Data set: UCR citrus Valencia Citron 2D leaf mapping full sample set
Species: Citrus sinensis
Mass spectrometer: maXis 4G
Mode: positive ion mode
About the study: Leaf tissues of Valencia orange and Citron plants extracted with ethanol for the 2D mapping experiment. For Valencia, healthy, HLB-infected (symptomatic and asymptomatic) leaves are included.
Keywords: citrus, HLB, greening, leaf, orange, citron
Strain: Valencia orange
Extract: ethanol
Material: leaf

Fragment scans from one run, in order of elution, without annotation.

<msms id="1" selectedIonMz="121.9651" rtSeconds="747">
<MZ>121.9164 121.9652 122.0664 122.0900</MZ>
<h>2.55 100.00 5.10 4.01</h>
</msms>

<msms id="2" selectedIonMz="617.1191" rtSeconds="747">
<MZ>223.0675 225.0587 226.0407 227.0400 269.0010 283.0399 297.0934 298.0864 299.0720 299.0876 300.0598 301.0618 355.0802 356.0746 357.0721 358.0713 373.0965 617.1180</MZ>
<h>6.88 6.24 7.60 4.30 2.87 2.65 5.45 5.23 6.95 5.81 4.44 2.44 5.02 4.30 15.77 3.87 2.72 100.00</h>
</msms>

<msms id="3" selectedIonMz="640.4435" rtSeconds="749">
<MZ>115.1087 173.1574 184.8949 225.0409 240.1033 259.9323 284.9998 342.9479 387.2261 413.8662 433.3274 448.9402 474.2525 478.8255 503.4423 548.6461 638.2193 640.4460</MZ>
<h>8.33 8.33 12.30 9.12 10.71 9.12 8.33 10.71 7.93 9.12 11.90 7.54 7.93 8.33 7.93 6.74 7.93 100.00</h>
</msms>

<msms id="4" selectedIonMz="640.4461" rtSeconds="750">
<MZ>115.1122 148.0494 149.0592 168.0315 243.1766 258.9738 323.1078 335.8910 381.2368 387.1207 418.1971 435.8561 543.3926 554.9814 580.8260 602.8826 637.9622 640.4422</MZ>
<h>6.17 10.57 7.05 7.05 26.00 6.61 14.98 8.81 10.13 9.69 9.25 6.61 12.34 7.49 6.61 7.05 7.93 100.00</h>
</msms>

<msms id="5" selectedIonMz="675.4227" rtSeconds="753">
<MZ>119.0890 182.0579 223.0701 223.0959 257.9907 307.1253 319.9601 327.1452 352.7962 419.9931 469.9184 525.3734 540.9257 562.1002 584.6852 632.8127 668.2532 675.4222</MZ>
<h>4.24 3.87 4.97 3.31 3.68 3.31 4.79 5.71 3.31 3.68 6.63 4.97 3.31 3.50 5.34 4.97 3.31 100.00</h>
</msms>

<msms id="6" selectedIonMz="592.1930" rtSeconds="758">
<MZ>225.0415 226.0385 261.0523 268.9807 281.0526 284.9989 299.0574 300.0698 302.0577 363.1731 373.1130 433.1718 497.2742 573.9483 575.1569 589.3672 589.4209 589.4941</MZ>
<h>100.00 28.20 17.94 18.59 28.20 21.79 28.20 17.31 23.07 37.82 16.66 22.44 42.94 19.87 25.63 16.03 28.20 21.79</h>
</msms>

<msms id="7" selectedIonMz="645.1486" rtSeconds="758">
<MZ>223.0885 239.0970 263.1358 267.0113 268.9630 271.0104 285.0122 286.0135 326.9621 327.8059 328.9603 355.0633 356.0745 357.0740 421.0070 580.2470 617.1169 645.1456</MZ>
<h>13.62 21.28 12.77 18.30 13.62 12.77 18.73 17.87 17.02 12.34 11.49 13.20 15.32 36.60 20.42 13.20 17.02 100.00</h>
</msms>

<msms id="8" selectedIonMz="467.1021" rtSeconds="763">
<MZ>123.0381 223.0940 229.0204 235.1359 256.1168 267.0125 295.8972 301.7885 311.1066 313.1377 343.0097 363.0037 467.1017</MZ>
<h>4.02 2.50 3.47 4.44 3.61 2.50 2.22 3.74 3.19 3.33 2.50 2.36 100.00</h>
</msms>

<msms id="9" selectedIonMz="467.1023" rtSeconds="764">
<MZ>215.9996 445.1276 446.1192 467.1024</MZ>
<h>0.54 0.81 0.52 100.00</h>
</msms>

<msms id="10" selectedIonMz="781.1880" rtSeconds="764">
<MZ>223.0659 225.0371 283.0525 285.0126 286.0161 299.0585 301.0567 302.0572 355.0673 356.0704 357.0758 371.0996 372.1021 373.0986 429.0924 445.1205 446.1173 781.1871</MZ>
<h>2.24 4.22 1.86 4.46 2.68 5.08 3.87 1.92 3.46 3.95 1.95 5.35 2.97 4.73 1.97 3.54 2.00 100.00</h>
</msms>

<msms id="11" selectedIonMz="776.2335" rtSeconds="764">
<MZ>223.0639 225.0425 239.1008 266.9995 281.0475 285.0099 297.0834 299.0614 300.0630 355.0682 356.0678 359.0305 371.1016 372.1017 429.0868 445.1195 446.1171 447.1228</MZ>
<h>39.75 45.87 16.55 16.91 20.32 42.99 24.28 100.00 25.17 73.58 17.81 74.12 83.11 21.40 19.96 27.34 17.81 25.00</h>
</msms>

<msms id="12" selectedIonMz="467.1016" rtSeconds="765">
<MZ>445.1226 447.1219 467.1023</MZ>
<h>1.10 0.52 100.00</h>
</msms>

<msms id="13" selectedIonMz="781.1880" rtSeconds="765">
<MZ>225.0423 281.0492 285.0073 287.0058 299.0586 300.0506 301.0565 355.0684 357.0797 358.0741 359.0303 371.1013 372.0996 373.1032 447.1209 653.4607 693.9973 781.1880</MZ>
<h>3.40 2.84 2.19 2.23 5.59 2.47 4.79 7.59 1.95 2.23 3.35 5.49 7.96 4.66 2.10 1.95 2.70 100.00</h>
</msms>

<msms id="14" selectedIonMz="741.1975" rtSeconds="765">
<MZ>149.0459 167.0557 168.0560 225.0464 239.0986 285.0065 299.0604 299.2182 344.9736 355.0700 359.0261 360.0355 417.0479 429.0884 430.0891 430.1244 503.1098 504.1073</MZ>
<h>29.66 25.56 11.67 33.13 51.42 14.83 100.00 13.24 15.14 18.93 18.93 30.91 15.77 29.35 14.51 12.94 39.43 17.98</h>
</msms>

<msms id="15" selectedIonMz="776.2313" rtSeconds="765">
<MZ>223.0650 225.0421 225.0619 267.0039 281.0522 285.0164 299.0624 300.0597 355.0689 359.0317 371.0998 429.0933 445.1140 446.1246 449.1085 503.1145 653.4857 694.9855</MZ>
<h>100.00 51.46 28.91 38.16 53.17 47.39 58.94 27.17 69.38 53.76 82.08 33.52 48.56 64.75 35.25 27.73 28.32 29.47</h>
</msms>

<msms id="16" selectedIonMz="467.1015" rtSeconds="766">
<MZ>82.9272 115.9586 160.9672 183.0453 221.1117 266.0504 268.8851 284.2452 295.1101 361.0245 363.2118 407.1914 438.7816 448.1314 460.8777 465.3619 467.1039</MZ>
<h>0.89 0.61 0.89 0.82 0.64 0.58 0.67 0.52 0.67 1.31 0.61 0.52 0.55 0.52 0.55 0.98 100.00</h>
</msms>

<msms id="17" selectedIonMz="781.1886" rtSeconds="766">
<MZ>210.9307 223.0579 285.0134 355.0531 359.0266 371.1000 470.1985 505.8416 537.4557 607.0030 627.4255 653.4752 675.5130 681.2506 694.0176 696.0045 779.5070 781.1951</MZ>
<h>10.20 12.74 8.50 13.88 8.78 8.22 8.78 7.37 8.22 7.37 7.93 8.78 9.35 7.93 12.46 9.06 10.20 100.00</h>
</msms>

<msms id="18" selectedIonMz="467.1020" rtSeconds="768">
<MZ>109.0993 135.0412 246.0521 273.9174 345.1608 361.0129 367.1868 387.2963 407.8243 441.5421 446.9916 453.2461 453.5297 458.2917 459.2675 465.2272 465.3103 467.1034</MZ>
<h>3.26 3.14 2.69 2.92 3.14 3.48 3.03 3.93 3.93 3.37 3.03 2.92 3.81 2.92 2.92 6.73 2.69 100.00</h>
</msms>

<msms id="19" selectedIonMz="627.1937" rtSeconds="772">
<MZ>90.9768 162.0992 190.9031 196.9691 209.0133 225.0417 226.0661 227.0248 227.0561 268.0095 268.9956 291.1330 292.1338 361.0273 371.0794 446.1337 625.2173 627.1945</MZ>
<h>3.47 4.08 4.70 3.47 4.83 9.78 4.08 4.21 4.70 4.83 5.94 5.08 5.82 5.57 4.70 4.21 4.95 100.00</h>
</msms>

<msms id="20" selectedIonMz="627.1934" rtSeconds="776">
<MZ>80.9465 184.8886 190.9015 194.0168 228.9648 265.0182 283.0309 297.0804 300.0585 331.2361 358.0753 359.0104 417.0261 425.0160 618.8104 625.1714 625.4700 627.1901</MZ>
<h>16.93 22.58 14.92 9.68 8.47 11.69 10.49 14.92 15.72 8.06 8.87 8.87 15.72 8.87 8.47 10.08 8.47 100.00</h>
</msms>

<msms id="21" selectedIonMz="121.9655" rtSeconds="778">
<MZ>80.9385 100.9530 103.9505 121.9653</MZ>
<h>2.17 1.63 1.72 100.00</h>
</msms>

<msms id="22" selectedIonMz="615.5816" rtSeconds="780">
<MZ>87.0853 117.9671 147.0861 185.8850 225.0162 285.0667 286.0081 354.9722 381.1884 417.9690 447.2358 452.1866 452.4052 458.7305 465.3907 568.6513 612.1224 615.5842</MZ>
<h>6.04 7.35 9.45 12.87 5.51 5.25 6.82 4.46 6.04 4.20 4.20 4.99 4.46 4.72 4.46 4.99 4.99 100.00</h>
</msms>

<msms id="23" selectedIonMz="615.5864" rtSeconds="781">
<MZ>219.0594 231.1238 277.0837 278.9809 311.1486 376.0327 379.1644 403.7426 435.8317 448.7385 548.9637 550.3811 589.4111 599.5150 613.1824 613.3394</MZ>
<h>68.79 37.51 75.02 50.00 56.28 50.00 65.63 40.63 78.14 50.00 56.28 50.00 100.00 40.63 43.77 34.39</h>
</msms>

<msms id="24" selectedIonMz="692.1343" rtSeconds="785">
<MZ>182.9692 190.8987 209.0122 223.0622 225.0432 225.0630 226.0463 227.0401 267.9920 268.9853 285.0079 299.0668 300.0580 301.0658 302.0623 356.0717 358.0640 692.1381</MZ>
<h>6.83 10.24 6.23 15.46 10.04 18.48 10.44 7.43 11.45 6.63 15.46 10.64 9.44 12.66 11.65 9.84 7.43 100.00</h>
</msms>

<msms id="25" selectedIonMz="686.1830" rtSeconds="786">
<MZ>223.0634 225.0435 267.0064 281.0489 285.0112 297.0820 299.0632 300.0673 355.0693 356.0735 359.0371 371.0991 372.0991 373.0807 429.0831 430.0898 431.0924 686.1854</MZ>
<h>66.11 49.61 14.38 17.94 24.67 31.13 67.53 21.51 100.00 18.33 19.13 84.57 39.84 32.20 12.79 15.97 18.99 62.26</h>
</msms>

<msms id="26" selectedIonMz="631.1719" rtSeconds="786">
<MZ>223.0589 225.0457 226.0425 227.0379 269.0014 299.0651 300.0625 301.0565 355.0757 357.0710 371.1019 372.1053 373.0952 374.0910 431.0892 447.1212 627.5433 631.1701</MZ>
<h>10.81 11.49 8.62 6.43 8.34 19.57 6.43 14.09 7.53 10.53 11.49 13.00 17.10 9.44 7.93 6.57 6.16 100.00</h>
</msms>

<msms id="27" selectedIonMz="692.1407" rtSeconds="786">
<MZ>190.9046 224.0720 225.0445 227.0446 269.0015 280.9710 287.0153 299.0847 301.0650 358.0749 372.1046 373.0849 430.0682 432.1026 446.1311 631.1888 633.1473 692.1416</MZ>
<h>13.06 13.32 15.67 7.31 12.53 8.36 7.57 7.57 12.79 12.01 15.67 8.88 7.83 13.32 8.62 12.53 9.92 100.00</h>
</msms>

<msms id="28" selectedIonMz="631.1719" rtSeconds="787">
<MZ>223.0643 225.0452 225.0627 226.0416 297.0754 300.0642 301.0591 355.0699 357.0715 371.0974 372.0998 373.0989 374.0991 446.1266 447.1265 448.1263 587.5474 631.1711</MZ>
<h>6.92 3.67 3.13 5.55 2.95 4.57 5.63 7.71 5.40 7.10 6.20 16.63 3.44 4.35 4.46 3.10 2.83 100.00</h>
</msms>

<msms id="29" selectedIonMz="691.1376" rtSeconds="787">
<MZ>225.0425 226.0412 267.0023 283.0303 285.0179 287.0017 298.0843 301.0599 355.0699 356.0695 357.0706 357.0922 358.0704 371.0966 372.1032 373.0982 431.0891 691.1363</MZ>
<h>14.43 4.77 5.13 5.87 12.60 6.36 5.13 9.90 7.46 7.46 5.87 4.64 12.96 12.84 10.88 8.07 6.11 100.00</h>
</msms>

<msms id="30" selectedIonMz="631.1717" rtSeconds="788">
<MZ>223.0640 225.0415 225.0663 267.0009 283.0610 297.0850 299.0552 301.0624 355.0858 357.0685 361.0255 371.1006 372.0993 373.1018 431.0950 446.1287 447.1219 631.1708</MZ>
<h>5.15 4.99 3.78 4.02 3.86 7.16 4.75 4.91 4.75 11.91 3.94 5.55 8.37 14.48 4.26 5.31 7.08 100.00</h>
</msms>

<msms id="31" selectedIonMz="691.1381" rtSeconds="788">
<MZ>223.0613 225.0434 281.0512 283.0327 285.0126 286.0234 299.0605 300.0665 301.0561 355.0721 356.0773 357.0701 371.0915 372.0994 373.0783 431.0789 689.4910 691.1396</MZ>
<h>14.67 9.50 5.91 9.87 5.54 6.46 12.45 8.30 5.17 5.63 9.87 14.48 5.44 7.01 5.91 5.17 5.63 100.00</h>
</msms>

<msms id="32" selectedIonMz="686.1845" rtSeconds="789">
<MZ>223.0643 224.0632 225.0420 227.0504 265.0204 281.0537 283.0296 285.0098 297.0791 299.0591 300.0619 301.0638 355.0711 356.0717 371.1040 372.1019 373.0941 429.0927</MZ>
<h>53.71 16.46 68.70 21.40 18.10 20.37 21.61 63.38 18.52 75.54 20.78 24.49 65.04 21.61 100.00 30.25 18.73 18.93</h>
</msms>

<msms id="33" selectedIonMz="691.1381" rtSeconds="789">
<MZ>223.0629 225.0397 226.0416 227.0319 297.0796 298.0833 299.0595 299.0826 300.0681 355.0615 356.0726 357.0708 358.0692 371.0992 372.1046 373.1027 688.1845 691.1385</MZ>
<h>9.71 5.54 5.60 4.46 8.11 4.28 6.79 7.20 4.97 5.08 4.00 8.34 4.23 12.79 6.11 6.62 3.94 100.00</h>
</msms>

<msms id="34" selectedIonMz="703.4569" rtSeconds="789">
<MZ>140.9005 225.0415 263.0360 263.1225 300.0760 317.2045 429.2890 433.0756 466.0915 483.0903 563.2977 573.9374 662.7396 683.4821 691.1231 693.4197 701.2574 703.4539</MZ>
<h>3.49 3.93 2.62 7.21 5.02 3.49 6.11 2.62 5.90 3.71 2.62 6.99 2.84 12.45 5.24 2.84 4.37 100.00</h>
</msms>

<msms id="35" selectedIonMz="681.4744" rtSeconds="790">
<MZ>91.0501 119.0846 223.0662 225.0418 239.0023 266.9902 271.0074 283.0341 285.0104 290.8355 297.0890 299.0612 355.0367 355.0658 356.0699 415.0488 679.4526 681.4692</MZ>
<h>12.66 48.90 26.64 12.23 9.61 33.62 10.05 38.43 37.99 11.79 13.98 100.00 10.05 54.59 19.65 12.23 10.05 10.92</h>
</msms>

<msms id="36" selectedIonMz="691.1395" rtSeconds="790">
<MZ>207.0402 223.0587 225.0454 227.0350 243.1744 286.0143 299.0643 300.0639 301.0589 355.0671 356.0639 357.0701 371.1052 372.0992 373.0951 374.1065 661.4105 691.1376</MZ>
<h>5.45 7.26 8.11 5.69 4.36 4.36 8.59 10.66 4.60 8.84 5.33 9.20 10.53 5.81 8.47 7.75 4.72 100.00</h>
</msms>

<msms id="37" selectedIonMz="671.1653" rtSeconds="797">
<MZ>223.0611 225.0385 227.0432 297.0828 299.0686 300.0661 337.0916 337.9080 355.0610 415.0366 427.1385 631.4445 651.1853 651.5943 667.9641 668.2267 668.9472 671.1616</MZ>
<h>8.56 8.87 7.65 11.62 15.91 7.65 8.87 9.78 11.62 7.95 12.84 7.65 17.13 8.56 8.26 29.98 7.65 100.00</h>
</msms>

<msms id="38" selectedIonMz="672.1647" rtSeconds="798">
<MZ>123.0409 149.0441 168.0391 170.0519 210.0123 225.0402 227.0409 299.0611 302.0580 339.0684 355.0714 359.0707 636.1546 653.1830 669.2170 669.4822 670.0059 672.1600</MZ>
<h>16.67 13.44 17.75 15.06 16.67 41.40 29.05 23.66 17.21 13.98 22.58 13.98 17.75 20.43 30.11 24.73 13.44 100.00</h>
</msms>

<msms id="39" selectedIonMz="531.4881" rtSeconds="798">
<MZ>184.8911 197.1171 216.0006 308.1130 331.0426 361.8979 365.7919 383.1710 429.0905 431.1228 515.0947 529.2785 529.3318 531.4897</MZ>
<h>3.27 3.27 4.61 4.23 2.69 3.65 2.88 3.27 4.23 3.08 4.81 3.65 4.42 100.00</h>
</msms>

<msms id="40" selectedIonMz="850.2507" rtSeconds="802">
<MZ>223.0655 225.0417 283.0293 285.0104 297.0831 299.0613 300.0640 341.0161 355.0691 356.0730 357.0686 359.0276 360.0261 371.1028 372.0985 373.0915 429.0820 445.1170</MZ>
<h>27.93 66.55 24.61 62.30 17.03 71.92 20.51 15.61 58.84 22.88 18.46 27.12 31.86 100.00 27.93 28.86 19.08 38.33</h>
</msms>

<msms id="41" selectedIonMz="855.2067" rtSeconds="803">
<MZ>167.0549 223.0623 225.0391 285.0062 297.0843 299.0609 300.0628 355.0703 356.0716 357.0663 360.0344 361.0260 371.1009 372.0991 373.0967 445.1203 447.1234 855.2081</MZ>
<h>3.23 7.42 7.06 3.87 3.32 8.42 4.26 9.52 9.06 8.26 5.08 4.55 13.66 11.79 9.72 3.59 5.55 100.00</h>
</msms>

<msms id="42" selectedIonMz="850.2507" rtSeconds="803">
<MZ>167.0543 223.0634 225.0414 239.0969 281.0512 285.0087 297.0804 299.0611 300.0644 355.0702 356.0708 359.0263 360.0287 371.0974 372.1045 373.0929 429.0825 445.1203</MZ>
<h>16.20 23.33 40.97 13.62 19.71 52.64 13.83 100.00 27.56 69.68 23.22 40.04 17.03 72.36 22.29 17.03 16.72 27.15</h>
</msms>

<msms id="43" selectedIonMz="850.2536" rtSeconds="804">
<MZ>91.0581 147.0634 223.0665 225.0413 267.0014 281.0506 285.0061 299.0612 355.0656 357.0605 359.0251 371.1041 372.1031 429.0886 445.1282 446.1235 503.1241 807.9937</MZ>
<h>16.22 13.59 30.57 41.50 47.17 18.12 31.69 100.00 65.67 34.35 20.37 67.19 27.54 15.10 29.05 25.66 14.72 40.38</h>
</msms>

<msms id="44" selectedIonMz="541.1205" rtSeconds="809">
<MZ>168.0529 169.0497 215.0219 215.9944 285.0270 299.0667 300.0539 301.0610 346.9752 360.0303 490.7687 505.1034 506.1022 537.1899 538.1678 539.1659 539.3411 541.1204</MZ>
<h>2.97 3.70 3.30 2.49 2.57 4.74 6.92 10.85 2.97 2.89 2.41 9.25 2.81 2.97 6.99 2.57 2.97 100.00</h>
</msms>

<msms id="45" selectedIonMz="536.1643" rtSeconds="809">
<MZ>149.0455 167.0561 209.0099 224.0636 267.0002 281.0508 282.2809 283.0258 299.0616 300.0643 344.9727 415.0339 416.0386 503.1135 504.0994 505.0992 519.1392 520.1407</MZ>
<h>9.89 19.14 7.18 7.65 17.70 14.20 7.18 7.50 100.00 23.45 13.39 13.07 11.65 20.74 17.07 11.96 10.69 9.57</h>
</msms>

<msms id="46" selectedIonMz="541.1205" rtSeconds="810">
<MZ>146.0371 149.0453 167.0565 169.0569 299.0618 300.0706 301.0594 302.0572 303.0573 328.9636 356.0808 361.0172 417.0306 505.1129 506.1090 521.1364 523.1393 541.1215</MZ>
<h>0.87 1.68 2.17 0.99 3.92 4.72 10.35 0.75 1.37 0.84 0.96 1.37 2.79 2.07 1.76 2.26 1.40 100.00</h>
</msms>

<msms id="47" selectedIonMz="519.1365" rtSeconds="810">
<MZ>149.0449 167.0574 223.0717 225.0509 239.0964 248.9869 266.9985 281.0565 283.0241 299.0635 300.0641 301.0535 301.0796 344.9754 345.9702 359.0280 415.0435 504.1129</MZ>
<h>36.60 59.67 9.59 8.22 26.03 10.37 17.03 13.31 16.05 100.00 30.13 9.78 9.59 36.40 15.86 11.94 26.61 16.25</h>
</msms>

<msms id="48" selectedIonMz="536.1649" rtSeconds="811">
<MZ>149.0436 167.0543 239.0925 266.9960 281.0490 283.0287 299.0610 300.0601 301.0621 344.9778 345.9735 359.0245 415.0388 503.1046 504.1141 505.1078 519.1429 520.1340</MZ>
<h>26.10 34.91 13.61 9.69 16.14 15.44 100.00 28.98 18.59 34.99 7.51 7.07 13.27 45.02 20.42 14.83 13.88 9.86</h>
</msms>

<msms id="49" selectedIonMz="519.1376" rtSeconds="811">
<MZ>149.0434 167.0552 225.0405 239.1017 266.9985 269.0080 281.0499 283.0310 284.0322 299.0614 300.0626 301.0556 326.9645 344.9754 415.0312 503.1079 504.1132 505.1093</MZ>
<h>11.00 25.56 10.14 14.83 11.77 9.76 14.36 11.77 7.18 100.00 20.96 20.76 9.19 23.54 18.66 17.90 7.94 4.69</h>
</msms>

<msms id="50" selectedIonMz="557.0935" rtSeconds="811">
<MZ>153.9783 164.9253 238.9064 342.7693 399.9915 495.2871 551.9659 554.1266 557.0938</MZ>
<h>7.89 7.46 16.66 9.65 5.26 11.84 6.14 7.46 100.00</h>
</msms>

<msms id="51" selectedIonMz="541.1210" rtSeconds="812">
<MZ>167.0607 283.0484 299.0615 300.0633 301.0602 302.0605 328.9612 345.9767 417.0292 418.0415 505.1043 506.1042 521.1361 522.1416 523.1364 538.1612 539.1581 541.1210</MZ>
<h>0.91 0.67 2.61 1.71 4.03 1.16 0.56 0.56 1.14 0.57 2.36 1.20 2.36 0.75 0.72 0.91 0.62 100.00</h>
</msms>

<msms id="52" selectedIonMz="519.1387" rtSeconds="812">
<MZ>149.0432 165.0761 167.0597 239.0895 281.0513 283.0400 297.0839 299.0624 300.0603 301.0584 344.9762 359.0240 360.0229 389.9479 415.0381 417.0354 503.1157 505.1025</MZ>
<h>22.09 7.75 22.78 13.67 14.81 11.39 7.75 100.00 20.96 8.65 19.59 18.46 10.93 8.65 31.88 7.52 15.72 7.75</h>
</msms>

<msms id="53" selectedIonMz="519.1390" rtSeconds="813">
<MZ>149.0454 167.0502 190.8950 223.0632 225.0462 239.0916 299.0621 300.0642 301.0597 344.9805 415.0354 415.0768 416.0350 417.0346 503.1153 504.1146 505.1019 519.1367</MZ>
<h>27.32 15.05 10.88 31.71 13.66 10.88 100.00 38.89 19.45 13.43 20.37 10.88 22.91 14.12 25.00 21.53 11.11 12.04</h>
</msms>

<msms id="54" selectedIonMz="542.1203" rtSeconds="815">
<MZ>117.0867 167.0629 205.0685 283.2948 284.0247 284.1076 302.0613 303.0642 343.2314 373.0631 373.1743 402.0101 485.1678 502.1967 504.6963 507.1020 528.8956 542.1197</MZ>
<h>10.63 11.59 7.25 12.08 8.21 8.21 20.77 9.17 10.63 7.73 6.76 6.76 11.11 10.14 8.21 10.14 13.52 100.00</h>
</msms>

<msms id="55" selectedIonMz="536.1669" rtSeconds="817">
<MZ>98.0521 149.0459 167.0648 184.8605 239.0940 266.9986 281.0518 282.0648 299.0619 300.0638 301.0575 310.9810 344.9840 355.0627 503.1117 504.1059 505.1158 519.1374</MZ>
<h>7.29 16.58 13.82 8.54 19.85 13.32 18.59 7.79 100.00 13.56 9.05 7.79 18.09 9.80 41.46 9.05 22.11 10.80</h>
</msms>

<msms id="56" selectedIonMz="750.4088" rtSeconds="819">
<MZ>187.1611 219.0907 269.0959 371.1688 387.2057 471.1507 489.1982 507.1880 523.2155 631.4194 693.3430 694.3655 695.3396 696.3566 709.3824 710.3865 711.3824 712.3822</MZ>
<h>5.59 5.06 7.46 6.12 7.46 9.19 9.06 6.52 5.46 5.46 14.25 5.59 7.32 7.06 100.00 42.60 44.60 28.37</h>
</msms>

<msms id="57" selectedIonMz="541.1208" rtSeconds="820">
<MZ>167.0668 205.9175 216.9969 238.1899 273.9083 282.2725 301.0638 305.0043 316.1294 329.0254 346.9713 413.9547 482.2123 507.8144 522.1288 538.6287 539.4929 541.1245</MZ>
<h>8.37 13.02 13.02 11.63 11.63 7.90 11.16 9.30 10.24 8.37 14.42 7.90 9.30 10.24 11.16 8.84 8.84 100.00</h>
</msms>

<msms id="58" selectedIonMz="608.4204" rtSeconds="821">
<MZ>173.9796 293.1378 327.3296 327.9676 401.9734 402.8804 585.5349 605.4972 606.4149 608.4212</MZ>
<h>8.04 5.36 8.81 4.98 7.28 6.13 7.66 6.13 5.75 100.00</h>
</msms>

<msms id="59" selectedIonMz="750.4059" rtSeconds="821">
<MZ>140.0143 191.1430 219.0909 299.0302 331.1456 333.0683 431.1188 471.1531 473.1521 487.1731 693.3530 694.3585 695.3538 696.3528 709.3798 710.3831 711.3799 712.3842</MZ>
<h>4.04 3.85 3.88 2.66 4.08 3.98 2.09 2.89 2.09 3.15 9.50 3.40 2.92 2.60 100.00 37.92 52.25 16.72</h>
</msms>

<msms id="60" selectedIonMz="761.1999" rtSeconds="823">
<MZ>167.0539 207.0335 223.0652 224.0689 225.0387 266.9995 281.0491 283.0299 298.0841 299.0613 300.0638 301.0632 355.0680 359.0302 371.1009 372.1079 373.0845 761.1993</MZ>
<h>20.67 23.33 35.33 25.34 48.66 20.00 28.00 21.00 31.32 84.67 38.33 24.33 46.00 26.00 100.00 29.00 20.34 51.32</h>
</msms>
